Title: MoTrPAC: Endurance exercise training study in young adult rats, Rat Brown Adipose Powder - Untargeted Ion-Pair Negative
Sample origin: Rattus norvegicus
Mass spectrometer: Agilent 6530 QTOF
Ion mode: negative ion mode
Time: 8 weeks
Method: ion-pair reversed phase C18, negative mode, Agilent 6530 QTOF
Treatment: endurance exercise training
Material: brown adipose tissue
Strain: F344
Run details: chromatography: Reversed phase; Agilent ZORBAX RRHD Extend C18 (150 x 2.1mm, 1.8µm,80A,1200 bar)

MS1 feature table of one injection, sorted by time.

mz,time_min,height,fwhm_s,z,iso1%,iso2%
529.274,17.10,2.9e3,8,-,-,-
729.595,17.10,2.8e3,7,-,-,-
883.620,17.11,1.2e4,16,1,62,-
1104.466,17.11,9.4e3,40,-,-,-
807.625,17.11,5.7e3,18,-,-,-
1017.475,17.11,3.5e3,30,-,-,-
880.636,17.13,7.3e3,22,-,-,-
932.498,17.13,5.2e3,30,-,-,-
844.561,17.13,2.9e3,24,-,-,-
780.557,17.13,2.5e3,4,-,-,-
836.547,17.13,2.5e3,12,1,62,-
1019.592,17.18,1.3e4,5,-,-,-
819.634,17.18,8.7e3,5,1,45,-
836.633,17.18,2.5e3,7,-,-,-
585.353,17.23,3.8e3,17,1,31,-
383.318,17.23,2.9e3,5,-,-,-
951.896,17.23,2.8e3,14,-,-,-
409.312,17.26,9.1e3,7,1,38,-
1030.467,17.28,4.1e3,7,1,41,-
945.490,17.29,7.2e3,6,1,64,-
446.331,17.29,4.1e3,6,1,37,-
606.380,17.31,1.1e4,6,1,31,-
463.289,17.31,7.7e3,7,-,-,-
464.292,17.31,3.9e3,7,1,28,-
373.311,17.31,2.5e3,7,-,-,-
590.446,17.33,7.0e3,7,1,38,-
684.397,17.33,5.0e3,7,1,37,-
621.401,17.34,3.5e3,7,1,45,-
651.381,17.36,2.9e3,8,1,33,-
472.346,17.38,7.6e3,6,1,27,-
477.305,17.38,5.2e3,5,-,-,-
857.557,17.38,3.1e3,6,-,-,-
